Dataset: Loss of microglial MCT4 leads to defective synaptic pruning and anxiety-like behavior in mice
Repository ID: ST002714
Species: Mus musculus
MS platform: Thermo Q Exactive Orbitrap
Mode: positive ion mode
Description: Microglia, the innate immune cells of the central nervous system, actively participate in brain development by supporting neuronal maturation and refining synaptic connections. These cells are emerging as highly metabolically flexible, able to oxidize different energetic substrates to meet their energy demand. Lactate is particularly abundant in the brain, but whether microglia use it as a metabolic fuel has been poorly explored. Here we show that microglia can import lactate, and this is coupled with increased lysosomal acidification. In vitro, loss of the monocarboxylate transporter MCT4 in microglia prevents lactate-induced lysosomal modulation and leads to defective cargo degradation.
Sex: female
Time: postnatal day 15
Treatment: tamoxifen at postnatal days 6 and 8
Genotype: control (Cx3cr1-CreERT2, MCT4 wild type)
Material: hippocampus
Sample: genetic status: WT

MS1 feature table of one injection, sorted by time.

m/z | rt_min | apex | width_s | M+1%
155.002 | 4.20 | 8.6e4 | 11 | -
170.981 | 4.20 | 8.2e4 | 8 | -
145.930 | 4.20 | 4.4e4 | 2 | -
112.988 | 4.20 | 3.9e4 | 3 | -
88.509 | 4.22 | 4.2e5 | 12 | -
156.966 | 4.22 | 2.7e5 | 22 | -
130.509 | 4.22 | 2.5e5 | 14 | -
193.974 | 4.22 | 1.3e5 | 14 | -
182.977 | 4.22 | 1.2e5 | 18 | -
187.960 | 4.22 | 7.9e4 | 17 | -
215.983 | 4.22 | 6.7e4 | 7 | -
141.051 | 4.22 | 6.6e4 | 15 | -
117.935 | 4.22 | 6.4e4 | 12 | -
180.160 | 4.22 | 4.6e4 | 21 | -
142.991 | 4.22 | 3.8e4 | 4 | -
187.127 | 4.22 | 3.6e4 | 2 | -
115.964 | 4.23 | 4.3e5 | 2 | -
96.961 | 4.23 | 2.2e5 | 2 | -
238.928 | 4.23 | 1.6e5 | 27 | -
113.960 | 4.23 | 1.3e5 | 4 | -
235.960 | 4.23 | 7.5e4 | 19 | -
167.006 | 4.23 | 7.1e4 | 12 | -
251.959 | 4.23 | 6.0e4 | 12 | -
113.969 | 4.23 | 5.1e4 | 2 | -
172.153 | 4.23 | 5.0e4 | 39 | -
371.036 | 4.23 | 4.4e4 | 4 | -
154.977 | 4.23 | 4.4e4 | 2 | -
188.979 | 4.23 | 4.4e4 | 4 | -
221.994 | 4.23 | 4.0e4 | 4 | -
184.486 | 4.24 | 5.7e4 | 16 | -
132.066 | 4.24 | 3.9e4 | 3 | -
130.050 | 4.24 | 3.8e4 | 7 | -
81.015 | 4.24 | 3.2e4 | 4 | -
111.522 | 4.24 | 3.0e5 | 7 | -
138.991 | 4.25 | 8.7e4 | 5 | -
230.890 | 4.25 | 5.1e4 | 3 | -
107.031 | 4.25 | 5.0e4 | 4 | -
140.982 | 4.25 | 4.0e4 | 5 | -
77.001 | 4.25 | 3.8e4 | 3 | -
90.507 | 4.25 | 3.4e5 | 2 | -
154.984 | 4.26 | 2.8e5 | 5 | -
90.523 | 4.26 | 7.7e4 | 8 | -
183.982 | 4.26 | 4.4e4 | 2 | -
90.009 | 4.26 | 5.2e5 | 12 | -
110.016 | 4.26 | 3.9e5 | 6 | -
110.017 | 4.26 | 3.1e5 | 7 | -
82.022 | 4.26 | 2.9e5 | 15 | -
112.520 | 4.26 | 1.9e5 | 2 | -
172.997 | 4.26 | 6.9e4 | 6 | -
536.165 | 4.26 | 4.8e4 | 7 | -
157.086 | 4.26 | 4.5e4 | 5 | -
100.112 | 4.26 | 4.2e4 | 4 | -
89.011 | 4.27 | 3.9e4 | 7 | -
100.039 | 4.28 | 3.2e4 | 2 | -
90.507 | 4.28 | 2.1e5 | 8 | -
168.010 | 4.28 | 4.3e4 | 12 | -
155.071 | 4.28 | 3.7e4 | 4 | -
131.011 | 4.28 | 3.7e4 | 3 | -
77.999 | 4.29 | 5.1e5 | 8 | -
124.041 | 4.29 | 3.1e4 | 1 | -
211.132 | 4.29 | 3.6e4 | 3 | -
138.055 | 4.29 | 3.3e4 | 7 | -
124.087 | 4.30 | 4.5e4 | 32 | -
115.979 | 4.30 | 3.6e4 | 4 | -
211.968 | 4.30 | 3.5e4 | 7 | -
536.165 | 4.30 | 2.7e4 | 2 | -
208.944 | 4.30 | 7.3e4 | 21 | -
89.504 | 4.30 | 6.9e4 | 9 | -
139.999 | 4.30 | 3.9e4 | 4 | -
279.954 | 4.30 | 3.6e4 | 2 | -
206.938 | 4.31 | 3.1e4 | 2 | -
222.504 | 4.31 | 3.0e4 | 2 | -
94.547 | 4.31 | 5.5e4 | 8 | -
118.032 | 4.33 | 4.2e4 | 5 | -
391.284 | 4.33 | 4.0e4 | 3 | -
115.029 | 4.34 | 6.0e4 | 3 | -
225.996 | 4.34 | 4.1e4 | 5 | -
227.201 | 4.34 | 3.3e4 | 5 | -
68.993 | 4.34 | 3.3e5 | 23 | -
143.107 | 4.34 | 3.0e4 | 3 | -
102.037 | 4.35 | 2.0e5 | 6 | -
215.983 | 4.35 | 4.4e4 | 5 | -
120.015 | 4.35 | 4.4e4 | 4 | -
125.972 | 4.35 | 4.4e4 | 4 | -
140.991 | 4.35 | 4.3e4 | 5 | -
142.967 | 4.35 | 4.1e4 | 20 | -
157.123 | 4.35 | 3.6e4 | 4 | -
129.953 | 4.35 | 3.4e4 | 8 | -
128.971 | 4.36 | 5.1e4 | 16 | -
181.123 | 4.36 | 4.9e4 | 17 | -
102.038 | 4.36 | 1.6e5 | 8 | -
100.051 | 4.36 | 4.6e4 | 30 | -
125.060 | 4.36 | 4.4e4 | 8 | -
110.028 | 4.37 | 4.7e4 | 8 | -
173.079 | 4.37 | 4.0e4 | 7 | -
129.091 | 4.37 | 3.5e4 | 6 | -
118.065 | 4.37 | 3.0e4 | 4 | -
129.959 | 4.37 | 2.7e4 | 5 | -
110.017 | 4.38 | 2.3e5 | 8 | -
102.030 | 4.38 | 1.7e5 | 9 | -
133.975 | 4.38 | 1.1e5 | 18 | -
90.523 | 4.38 | 1.1e5 | 15 | -
182.977 | 4.38 | 9.5e4 | 8 | -
261.917 | 4.38 | 5.6e4 | 25 | -
90.530 | 4.38 | 4.9e4 | 2 | -
112.956 | 4.38 | 4.0e4 | 4 | -
85.028 | 4.38 | 2.8e4 | 3 | -
187.004 | 4.38 | 2.7e4 | 2 | -
77.001 | 4.38 | 4.2e4 | 6 | -
111.055 | 4.38 | 3.5e4 | 3 | -
172.997 | 4.39 | 3.9e4 | 8 | -
141.994 | 4.39 | 3.4e4 | 2 | -
145.986 | 4.39 | 3.1e4 | 4 | -
183.982 | 4.39 | 4.7e4 | 4 | -
131.980 | 4.39 | 4.1e4 | 3 | -
182.979 | 4.40 | 8.0e4 | 6 | -
123.965 | 4.40 | 5.8e4 | 27 | -
115.029 | 4.40 | 5.3e4 | 3 | -
122.019 | 4.40 | 4.6e4 | 5 | -
106.992 | 4.40 | 4.5e4 | 5 | -
98.060 | 4.40 | 3.6e4 | 3 | -
111.081 | 4.40 | 3.6e4 | 8 | -
120.015 | 4.40 | 3.5e4 | 3 | -
154.985 | 4.41 | 1.4e5 | 9 | -
182.974 | 4.41 | 3.8e4 | 2 | -
183.138 | 4.41 | 3.7e4 | 5 | -
112.520 | 4.41 | 6.9e4 | 3 | -
151.076 | 4.41 | 3.7e4 | 3 | -
140.982 | 4.44 | 4.3e4 | 37 | -
112.510 | 4.44 | 3.2e4 | 9 | -
109.065 | 4.44 | 3.1e4 | 6 | -
211.968 | 4.44 | 2.9e4 | 2 | -
185.154 | 4.44 | 2.8e4 | 3 | -
94.521 | 4.44 | 4.6e4 | 5 | -
201.973 | 4.44 | 4.4e4 | 37 | -
136.049 | 4.44 | 4.2e4 | 2 | -
323.888 | 4.44 | 3.6e4 | 7 | -
136.076 | 4.44 | 3.6e4 | 3 | -
153.011 | 4.44 | 3.0e4 | 5 | -
100.039 | 4.45 | 3.2e4 | 11 | -
183.986 | 4.45 | 1.2e5 | 2 | 32
112.021 | 4.45 | 3.5e4 | 3 | -
141.979 | 4.45 | 2.6e4 | 3 | -
131.979 | 4.46 | 3.8e4 | 1 | -
184.990 | 4.46 | 3.5e4 | 5 | -
131.011 | 4.46 | 3.4e4 | 3 | -
157.123 | 4.46 | 3.1e4 | 5 | -
181.084 | 4.46 | 3.0e4 | 9 | -
197.154 | 4.47 | 3.6e4 | 3 | -
193.123 | 4.47 | 2.9e4 | 5 | -
191.935 | 4.47 | 2.9e4 | 3 | -
138.055 | 4.47 | 2.7e4 | 4 | -
112.520 | 4.47 | 5.0e4 | 4 | -
199.170 | 4.47 | 2.8e4 | 5 | -
227.128 | 4.47 | 2.7e4 | 3 | -
391.284 | 4.48 | 4.2e4 | 12 | -
141.964 | 4.48 | 4.9e4 | 4 | -
151.076 | 4.48 | 3.7e4 | 23 | -
269.921 | 4.48 | 3.5e4 | 2 | -
129.959 | 4.48 | 3.5e4 | 3 | -
125.972 | 4.48 | 3.0e4 | 9 | -
155.071 | 4.49 | 3.5e4 | 7 | -
183.138 | 4.49 | 3.0e4 | 2 | -
98.060 | 4.49 | 3.1e4 | 4 | -
78.501 | 4.49 | 2.6e4 | 2 | -
131.979 | 4.50 | 4.0e4 | 4 | -
98.961 | 4.50 | 3.7e4 | 17 | -
111.055 | 4.50 | 3.2e4 | 3 | -
112.956 | 4.50 | 2.8e4 | 3 | -
226.016 | 4.50 | 2.6e4 | 3 | -
110.017 | 4.51 | 1.1e5 | 5 | -
77.001 | 4.51 | 5.9e4 | 10 | -
141.953 | 4.51 | 5.0e4 | 14 | -
111.081 | 4.51 | 3.4e4 | 21 | -
130.978 | 4.51 | 3.2e4 | 5 | -
116.966 | 4.51 | 3.2e4 | 4 | -
107.031 | 4.51 | 3.0e4 | 3 | -
113.960 | 4.51 | 1.4e5 | 3 | -
102.038 | 4.51 | 3.7e4 | 11 | -
180.472 | 4.51 | 3.4e4 | 10 | -
182.977 | 4.52 | 9.9e4 | 4 | -
159.966 | 4.52 | 7.7e4 | 3 | -
131.969 | 4.52 | 4.5e4 | 5 | -
139.498 | 4.52 | 3.7e4 | 2 | -
170.961 | 4.52 | 3.6e4 | 10 | -
119.957 | 4.52 | 3.6e4 | 15 | -
138.991 | 4.52 | 3.2e4 | 3 | -
316.915 | 4.52 | 3.0e4 | 4 | -
126.537 | 4.53 | 3.1e4 | 4 | -
104.107 | 4.53 | 4.7e4 | 5 | -
174.977 | 4.53 | 3.9e4 | 9 | -
141.979 | 4.53 | 3.7e4 | 3 | -
156.995 | 4.53 | 3.5e4 | 2 | -
94.521 | 4.53 | 3.2e4 | 3 | -
133.975 | 4.54 | 1.0e5 | 24 | -
142.027 | 4.54 | 4.6e4 | 4 | -
282.905 | 4.54 | 4.6e4 | 3 | -
112.956 | 4.54 | 3.9e4 | 4 | -
141.051 | 4.54 | 3.5e4 | 4 | -
163.965 | 4.54 | 3.4e4 | 7 | -
